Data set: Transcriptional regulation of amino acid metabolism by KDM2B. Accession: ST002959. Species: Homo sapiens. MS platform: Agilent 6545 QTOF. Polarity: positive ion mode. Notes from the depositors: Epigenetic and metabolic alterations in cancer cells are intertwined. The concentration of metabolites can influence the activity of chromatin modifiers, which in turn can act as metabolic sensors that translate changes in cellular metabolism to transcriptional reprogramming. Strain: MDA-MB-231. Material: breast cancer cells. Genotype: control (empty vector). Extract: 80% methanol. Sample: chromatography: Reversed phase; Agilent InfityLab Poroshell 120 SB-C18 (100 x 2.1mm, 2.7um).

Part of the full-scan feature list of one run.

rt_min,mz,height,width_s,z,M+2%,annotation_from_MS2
4.45,246.114,2.1e6,5,1,-,
4.45,202.107,2.0e6,4,-,-,
4.45,319.034,1.6e6,5,-,-,
4.46,291.172,2.7e6,6,1,-,
4.49,100.076,1.7e6,292,-,-,
4.49,233.058,1.5e6,6,-,-,C8H13N2O4S+
4.50,203.138,3.0e6,5,1,-,
4.58,195.122,2.3e6,4,1,-,
4.60,247.128,1.6e6,5,1,-,
4.66,261.144,2.5e6,4,1,-,
4.92,152.128,2.3e6,5,-,-,C6H18NO3+
5.22,205.097,1.2e8,4,1,1,
5.22,188.070,3.6e7,4,1,-,
5.22,305.021,4.8e6,4,1,6,
5.22,409.187,4.5e6,3,1,3,C22H25N4O4+
5.22,146.060,1.6e6,3,1,-,
5.32,298.096,2.5e7,4,1,4,5'-methylthioadenosine; C11H15N5O3S [M+H]+
5.32,192.069,3.9e6,4,-,-,
5.39,135.101,3.3e6,4,-,-,
5.50,256.175,2.6e6,4,1,-,C10H22O6 [M+NH4]+
5.50,239.148,2.0e6,4,1,-,C10H23O6+
5.63,261.144,3.3e6,4,1,-,gamma-Glutamylleucine; C11H20N2O5 [M+H]+
5.63,136.989,2.9e6,526,-,-,
5.66,246.169,3.4e6,4,1,-,
5.72,231.170,2.9e6,5,-,-,
5.81,115.075,4.8e7,5,1,-,C6H11O2+
5.81,132.102,6.3e6,5,-,-,
5.81,97.065,3.9e6,5,1,-,
5.85,157.133,1.9e6,64,-,-,
5.91,261.144,4.2e6,5,1,-,gamma-Glutamylleucine; C11H20N2O5 [M+H]+
5.95,114.091,7.4e6,6,-,-,C6H12NO+
6.21,442.147,1.5e6,5,1,-,folic acid; C19H19N7O6 [M+H]+
6.23,300.201,2.3e6,6,1,-,C12H26O7 [M+NH4]+
6.31,234.133,8.5e7,5,1,1,C10H20NO5+
6.31,279.191,6.2e6,5,1,-,
6.31,305.187,6.2e6,5,1,-,
6.31,260.129,4.0e6,5,1,-,
6.38,454.248,4.5e6,4,2,-,
6.51,265.154,2.2e6,4,1,2,
6.60,194.081,3.4e6,5,1,-,C10H11NO3 [M+H]+
6.81,318.190,1.6e6,29,-,-,
6.83,344.227,4.6e6,7,1,2,C14H30O8 [M+NH4]+
6.87,149.117,5.2e6,6,1,-,C7H17O3+
6.87,194.174,2.3e6,5,1,-,
6.87,166.144,1.6e6,5,-,-,
6.88,113.096,4.1e6,8,-,-,
7.03,149.117,2.4e6,5,1,-,
7.05,196.002,4.7e6,410,-,-,
7.21,210.134,1.6e6,4,-,-,
7.23,245.185,5.1e6,4,1,1,
7.35,388.254,6.6e6,5,1,2,
7.46,149.117,1.6e6,4,-,-,
7.75,335.105,2.3e7,4,1,4,Penicillin G; C16H18N2O4S [M+H]+
7.80,432.280,6.1e6,5,1,3,
7.99,279.169,5.7e6,4,1,-,C15H23N2O3+
8.07,111.117,1.5e7,5,1,-,
8.07,407.264,7.4e6,4,1,3,
8.07,204.136,6.8e6,5,2,-,
8.07,129.127,2.3e6,5,-,-,
8.07,192.196,2.2e6,5,-,-,
8.21,476.307,5.0e6,5,1,4,
8.38,204.123,1.8e6,6,1,-,
8.42,393.173,6.5e7,6,1,3,Sparfloxacin; C19H22F2N4O3 [M+H]+
8.57,520.333,3.0e6,5,1,6,undecaethylene glycol; C22H46O12 [M+NH4]+
8.65,185.164,4.5e6,12,1,-,
8.89,163.133,2.8e7,5,1,-,
8.89,180.159,1.2e7,5,1,-,
8.89,208.190,5.2e6,5,1,-,
8.89,117.091,4.8e6,5,-,-,
8.89,564.359,1.9e6,5,1,6,C24H54NO13+
8.96,185.164,4.4e6,10,1,-,
9.05,162.149,4.3e6,5,-,-,C8H20NO2+
9.05,245.047,4.0e6,5,1,3,
9.05,234.187,3.8e6,6,1,-,
9.05,167.104,1.6e6,5,1,-,
9.07,109.101,1.4e8,5,1,-,C8H13+
9.07,127.112,3.2e7,5,1,-,C8H15O+
9.07,145.122,3.1e7,5,1,-,C8H17O2+
9.26,444.281,2.5e6,4,1,-,C20H38N5O6+
9.38,309.126,1.2e7,6,1,4,
9.38,199.180,4.8e6,7,1,-,C11H23N2O+
9.46,163.133,7.2e6,5,1,-,
9.46,208.190,2.3e6,4,1,-,
9.46,180.159,2.0e6,4,-,-,
9.53,170.096,4.1e6,28,-,-,
9.55,353.117,1.6e7,5,1,4,
9.59,175.090,2.4e6,37,1,-,
9.60,218.211,1.7e6,4,-,-,
9.61,88.076,7.7e6,514,1,-,
9.67,191.127,4.2e6,4,1,-,C9H19O4+
9.67,236.185,2.2e6,4,1,-,
9.67,101.060,2.2e6,6,-,-,
9.67,208.154,1.6e6,4,-,-,C9H22NO4+
9.73,199.180,2.6e7,7,1,-,C11H23N2O+
9.73,337.259,2.2e6,5,1,-,
9.73,292.202,1.7e6,5,1,-,
9.80,572.314,3.2e6,4,1,6,C22H46N5O12+
9.80,335.105,1.5e6,5,1,-,C16H19N2O4S+
9.81,355.063,1.7e7,5,1,4,
9.82,171.149,6.9e6,274,1,-,C9H19N2O+
9.84,206.138,2.0e6,6,1,-,
9.93,162.989,1.6e6,339,-,-,
10.06,456.125,1.8e7,5,1,7,
10.07,199.180,1.2e7,7,1,-,C11H23N2O+
10.19,111.117,1.8e6,5,1,-,C8H15+
10.24,169.133,6.9e6,10,-,-,
10.49,783.406,2.1e6,5,3,-,
10.58,771.437,1.9e6,5,2,-,
10.85,456.125,2.2e7,5,1,7,
10.90,236.074,2.8e6,6,1,4,
10.90,264.105,1.6e6,6,1,4,
10.90,219.047,1.5e6,7,1,-,
10.98,367.132,4.9e6,4,1,4,
10.98,213.196,2.0e6,9,1,-,
11.12,179.106,1.6e6,6,1,-,C11H15O2+
11.23,213.196,6.4e6,6,1,-,
11.32,161.153,3.9e6,5,1,-,C9H21O2+
11.32,143.143,2.9e6,5,1,-,
11.32,105.091,1.6e6,4,1,-,C5H13O2+
11.37,223.144,1.8e6,6,1,-,
11.43,340.222,6.3e6,5,2,-,
11.44,679.437,1.4e7,5,1,9,
11.51,227.211,1.5e6,5,1,-,
11.64,133.101,1.5e7,99,1,-,C10H13+
11.81,230.175,5.2e6,5,1,-,C12H24NO3+
11.81,212.164,2.2e6,5,-,-,
11.81,275.232,2.0e6,5,-,-,
11.95,163.111,1.5e7,5,1,-,
11.98,182.985,3.2e6,294,1,-,
12.13,227.211,4.8e6,6,1,-,C13H27N2O+
12.13,191.164,1.9e6,5,-,-,
12.14,216.195,2.5e6,5,1,-,
12.20,223.096,6.6e6,5,1,-,
12.20,177.054,5.2e6,5,-,-,
12.20,268.153,3.4e6,4,1,-,
12.20,181.049,1.6e6,5,-,-,
12.23,251.127,1.7e6,5,-,-,
12.27,227.211,7.1e6,5,1,-,C13H27N2O+
12.28,241.227,4.3e6,5,1,-,
12.57,268.153,9.0e6,5,1,-,
12.57,296.185,2.7e6,5,1,-,
12.62,241.227,1.5e7,5,1,1,C14H29N2O+
12.65,272.185,1.8e6,5,1,-,
12.65,197.164,1.7e6,7,1,-,
12.72,158.154,6.7e7,6,1,-,C9H20NO+
12.72,203.211,3.5e6,6,1,-,C11H27N2O+
12.73,837.531,1.6e7,5,1,12,
12.73,419.269,1.0e7,5,2,-,
12.77,179.106,3.5e6,5,-,-,
12.80,244.190,7.9e7,4,1,1,
12.80,226.180,2.9e7,4,1,1,C13H24NO2+
12.80,289.248,1.9e7,5,1,1,
12.80,258.206,3.9e6,4,1,-,
12.80,330.136,1.9e6,5,1,-,
12.80,198.185,1.6e6,5,-,-,C12H24NO+
12.80,266.172,1.6e6,4,1,-,C13H25NNaO3+
12.98,228.195,6.9e6,5,1,-,
12.98,273.253,1.5e6,4,1,-,
12.99,412.262,1.7e6,4,2,-,
13.00,441.797,3.1e6,3,2,-,
13.01,419.269,1.2e8,4,2,-,
13.01,837.531,4.9e7,5,1,13,
13.01,430.259,1.6e6,4,2,-,
13.05,477.379,2.0e6,6,1,-,
13.06,408.285,6.4e6,5,1,3,
13.06,796.568,4.1e6,4,1,14,
13.06,1143.791,1.7e6,4,1,22,
13.07,393.286,2.9e8,6,1,3,
13.07,376.259,1.2e8,5,1,3,
13.07,768.539,3.4e7,4,1,12,
13.07,751.509,4.3e6,4,1,11,
13.07,398.240,1.7e6,5,1,-,
13.08,421.317,1.2e8,7,1,4,
13.08,449.348,9.7e6,7,1,-,
13.08,463.328,3.8e6,6,1,3,
13.09,451.327,8.2e6,7,1,4,
13.16,241.227,3.2e6,7,1,-,
13.17,219.159,1.9e6,5,1,-,
13.28,223.063,2.2e6,26,-,-,
13.37,211.180,3.3e6,6,1,-,
13.54,149.012,3.6e6,551,-,-,
13.56,311.184,1.0e7,5,1,2,
13.56,356.243,2.1e6,5,1,-,
13.66,211.180,4.6e6,8,1,-,C12H23N2O+
13.69,411.271,2.7e6,4,2,-,
13.73,295.190,3.2e6,5,1,-,
13.84,195.101,9.7e6,5,1,-,
13.87,463.294,1.6e6,5,2,-,
13.88,260.185,2.1e6,4,1,-,C13H26NO4+
13.89,274.273,5.9e6,5,1,-,
13.95,294.227,2.9e6,4,1,-,
14.03,332.149,2.1e6,4,1,-,
14.04,305.222,3.0e6,4,1,3,
14.06,241.226,2.0e6,5,1,-,
14.09,230.248,1.8e6,5,1,-,
14.15,258.206,5.8e6,5,1,-,
14.17,432.238,1.5e7,4,1,4,
14.17,415.211,4.6e6,4,1,4,
14.17,460.268,4.5e6,4,1,4,
14.27,230.248,2.4e7,5,1,1,
14.32,283.274,1.6e6,6,1,-,
14.35,269.258,1.5e6,12,-,-,
14.37,293.174,5.4e6,4,1,-,C17H25O4+
14.46,325.200,1.8e6,4,1,-,
14.46,291.101,1.7e6,5,1,-,
14.58,228.195,1.2e7,6,1,-,C13H26NO2+
14.58,242.211,4.7e6,6,-,-,
14.71,304.299,7.3e6,4,1,2,
14.71,269.258,1.7e6,6,1,-,
14.71,271.132,1.7e6,5,1,-,
14.93,343.295,4.1e6,5,1,-,C19H39N2O3+
14.94,239.211,2.3e6,8,1,-,
14.96,327.078,8.9e6,4,1,-,
14.96,344.104,2.2e6,4,1,-,
15.04,296.222,5.7e7,4,1,2,
15.04,107.049,4.5e6,4,-,-,
15.04,379.120,1.8e6,4,1,-,
15.04,365.140,1.7e6,4,1,-,
15.09,235.169,1.6e7,5,1,-,
15.13,427.117,2.2e7,6,1,5,
15.17,332.119,1.9e6,36,-,-,
15.21,279.206,1.3e8,5,1,1,
15.21,219.174,1.3e7,5,1,-,C15H23O+
15.21,324.264,4.3e6,4,1,2,
15.21,557.406,1.8e6,3,1,-,C32H53N4O4+
15.21,297.082,1.5e6,43,-,-,
15.22,332.330,2.6e6,5,1,4,
15.23,277.179,1.0e7,5,1,-,
15.23,291.194,1.8e6,5,1,-,
15.24,249.184,2.2e7,5,1,1,
15.25,242.284,2.6e6,4,-,-,
15.27,269.258,1.7e6,5,1,-,
15.28,298.346,2.0e6,5,1,-,
15.34,498.268,2.9e6,3,1,7,
15.34,271.226,1.5e6,6,1,-,C16H31O3+
15.35,257.210,1.6e6,5,-,-,
15.44,258.279,7.8e7,4,1,1,
15.44,332.330,6.2e6,5,1,3,
15.45,425.137,1.8e6,4,1,-,
15.48,162.989,2.6e6,323,-,-,
15.54,279.158,2.6e7,5,1,-,
15.54,133.079,1.7e6,48,-,-,
15.55,149.023,4.2e6,3,1,-,
15.55,181.049,3.4e6,5,1,-,
15.58,313.142,1.6e7,5,1,-,
15.58,91.055,2.2e6,5,1,-,
15.58,358.201,1.9e6,5,1,-,
15.61,310.201,8.2e7,4,1,2,
15.61,307.201,5.6e7,5,1,2,
15.61,219.174,3.8e7,5,1,1,C15H23O+
15.61,338.231,6.0e6,4,1,3,C19H32NO4+
15.61,503.148,3.3e6,8,1,6,
15.61,407.126,2.5e6,5,1,-,
15.61,352.258,2.4e6,3,-,-,
15.61,329.182,2.1e6,3,-,-,
15.62,247.168,6.3e6,4,1,-,C16H23O2+
15.69,332.330,1.2e7,5,1,3,
15.69,253.227,3.8e6,6,1,-,
15.72,200.200,4.1e6,4,1,-,C12H26NO+
15.72,310.914,2.2e6,163,1,-,
15.77,149.012,2.8e6,69,-,-,
15.79,291.206,1.2e8,4,1,-,
15.79,219.174,9.5e7,4,1,1,
15.79,336.263,1.0e7,4,1,-,
15.79,685.605,5.7e6,5,1,14,
15.79,581.404,4.6e6,3,1,8,
15.79,323.232,2.7e6,4,1,-,
15.79,391.131,1.7e6,4,1,-,
15.79,717.594,1.7e6,4,1,15,
15.82,293.174,2.7e6,6,1,-,
15.89,154.955,1.5e6,682,-,-,
15.93,271.226,1.5e7,5,1,-,C16H31O3+
15.93,285.241,1.3e7,5,1,-,C17H33O3+
15.93,288.253,5.6e6,5,1,-,
15.93,316.283,2.2e6,5,1,-,
15.97,446.419,1.5e6,5,-,-,
15.98,293.174,2.8e6,6,1,-,
16.02,399.250,2.4e6,5,1,-,C18H39O7P [M+H]+
16.02,335.232,2.0e6,4,1,-,
16.10,310.236,7.6e6,4,1,-,
16.10,284.331,1.9e6,5,-,-,
16.11,319.200,1.0e7,4,1,2,
16.11,219.174,7.8e6,9,1,-,
16.11,336.227,1.9e6,4,1,-,C18H30N3O3+
16.18,446.430,1.8e6,6,-,-,
16.21,360.362,3.2e6,5,-,-,
16.26,288.252,3.3e6,5,1,-,C16H34NO3+
16.26,271.226,2.4e6,5,1,-,
16.26,285.241,1.8e6,5,1,-,C17H33O3+
16.27,304.248,4.1e6,4,1,-,
16.27,199.169,1.9e6,5,-,-,
16.37,284.294,1.7e6,10,-,-,
16.42,228.195,1.2e7,11,1,-,C13H26NO2+
16.42,244.190,3.5e6,12,1,-,C13H26NO3+
16.45,360.362,5.2e6,5,-,-,
16.45,271.226,3.7e6,4,1,-,C16H31O3+
16.45,285.241,2.0e6,5,1,-,
16.45,288.252,1.6e6,5,1,-,C16H34NO3+
16.46,325.320,1.8e6,6,1,-,
16.47,281.247,1.8e6,4,1,-,C18H33O2+
16.70,271.226,1.8e6,5,1,-,C16H31O3+
16.75,338.342,1.0e8,13,1,3,
16.75,732.739,1.8e7,11,1,17,
16.75,383.399,4.1e6,14,1,-,
16.76,339.206,1.8e6,5,1,-,
16.78,746.720,2.3e6,12,1,19,
16.78,355.368,1.7e6,12,1,-,
16.82,281.258,2.4e6,7,1,-,
16.88,446.419,3.2e6,10,-,-,
16.90,299.258,3.1e6,8,1,-,C18H35O3+
16.91,313.273,2.2e6,7,1,-,
16.95,283.262,1.6e6,11,1,-,
16.97,420.319,5.1e6,54,-,-,
17.00,310.310,8.6e6,7,1,3,
17.00,376.342,4.7e6,8,1,5,
17.00,359.314,3.1e6,7,1,-,
17.00,704.708,1.8e6,6,1,15,
17.04,353.351,1.7e6,6,-,-,
17.13,88.112,7.0e6,198,-,-,
17.17,104.107,2.2e6,5,-,-,
17.24,102.128,2.2e7,280,-,-,
17.24,391.283,9.0e6,6,1,5,
17.24,566.442,2.5e6,104,1,-,
17.27,827.829,1.7e6,91,-,-,
17.32,446.419,4.6e6,11,-,-,
17.33,88.076,7.1e6,22,-,-,
17.43,336.325,2.3e6,5,1,-,
17.43,438.439,1.6e6,55,-,-,
17.44,347.297,2.4e6,81,-,-,
17.45,419.315,1.8e7,54,-,-,
17.46,464.372,3.0e6,51,-,-,
17.52,825.827,6.6e6,101,-,-,
17.52,446.429,5.9e6,16,-,-,
17.52,352.320,1.6e6,6,-,-,
17.53,807.816,2.5e6,96,-,-,
17.53,353.324,2.2e6,78,-,-,
17.61,104.107,2.0e6,3,-,-,
17.62,494.319,4.9e6,7,1,-,
17.62,477.292,2.3e6,7,1,-,
17.62,340.356,1.6e6,9,1,-,
17.63,826.830,4.7e6,101,-,-,
17.67,336.325,2.1e6,7,1,-,
17.68,446.419,5.1e6,18,-,-,
17.68,570.456,2.5e6,11,-,-,C29H64NO9+
17.68,614.483,2.5e6,9,1,-,
17.72,399.402,1.6e6,116,-,-,
17.74,482.404,1.6e6,10,-,-,
17.74,640.479,1.6e6,68,-,-,
17.75,526.430,2.3e6,11,-,-,
17.75,808.817,1.6e6,22,-,-,
17.79,552.428,4.4e6,76,-,-,
17.84,256.263,2.4e6,4,1,-,
17.85,458.438,8.0e6,104,-,-,
17.85,433.331,4.7e6,41,1,-,
17.85,93.037,3.9e6,83,-,-,C3H9OS+
17.85,839.806,3.6e6,53,-,-,
17.85,103.131,1.6e6,244,-,-,
17.86,550.488,1.2e7,85,1,-,
17.86,420.319,3.1e6,15,-,-,
17.86,671.564,1.9e6,59,-,-,
17.86,588.556,1.8e6,57,-,-,
17.87,444.422,2.3e8,110,1,3,
17.87,411.402,1.2e8,97,1,-,
17.87,442.414,4.8e7,86,-,-,
17.87,449.377,1.7e7,65,1,-,
17.87,456.459,4.9e6,60,-,-,
17.87,524.436,4.4e6,76,1,-,
17.87,553.445,3.7e6,51,-,-,
17.87,600.413,3.2e6,59,-,-,
17.87,529.446,3.0e6,73,-,-,
17.87,586.399,2.6e6,59,-,-,
17.87,563.507,2.3e6,78,-,-,
17.87,376.332,2.0e6,76,-,-,
17.87,157.103,1.9e6,85,-,-,
17.87,576.519,1.8e6,102,1,-,
17.88,902.818,2.3e6,43,1,-,
17.93,371.370,2.2e7,110,1,3,
17.93,315.307,1.4e7,103,1,-,
17.93,361.312,1.2e7,102,-,-,
17.93,200.164,1.8e6,5,-,-,
17.94,88.076,5.9e6,5,-,-,
17.94,369.318,2.4e6,90,-,-,
17.95,109.032,6.6e6,108,-,-,C3H9O2S+
17.95,457.461,1.7e6,66,-,-,
17.96,139.042,8.1e6,91,-,-,
17.96,124.047,1.8e6,82,-,-,
17.97,426.412,4.0e6,103,-,-,
17.97,165.094,3.7e6,87,1,-,
17.97,175.114,2.1e6,75,-,-,
17.98,508.421,6.2e7,72,-,-,
17.98,549.490,5.6e7,85,-,-,
17.98,430.444,2.6e7,87,-,-,
17.98,560.495,2.0e7,78,1,-,
17.98,387.365,1.6e7,93,-,-,
17.98,386.352,1.1e7,90,-,-,
17.98,153.057,9.7e6,83,-,-,
17.98,564.484,8.9e6,72,1,-,
17.98,401.381,8.8e6,84,-,-,
17.98,513.447,5.1e6,70,-,-,
17.98,547.478,2.6e6,68,-,-,
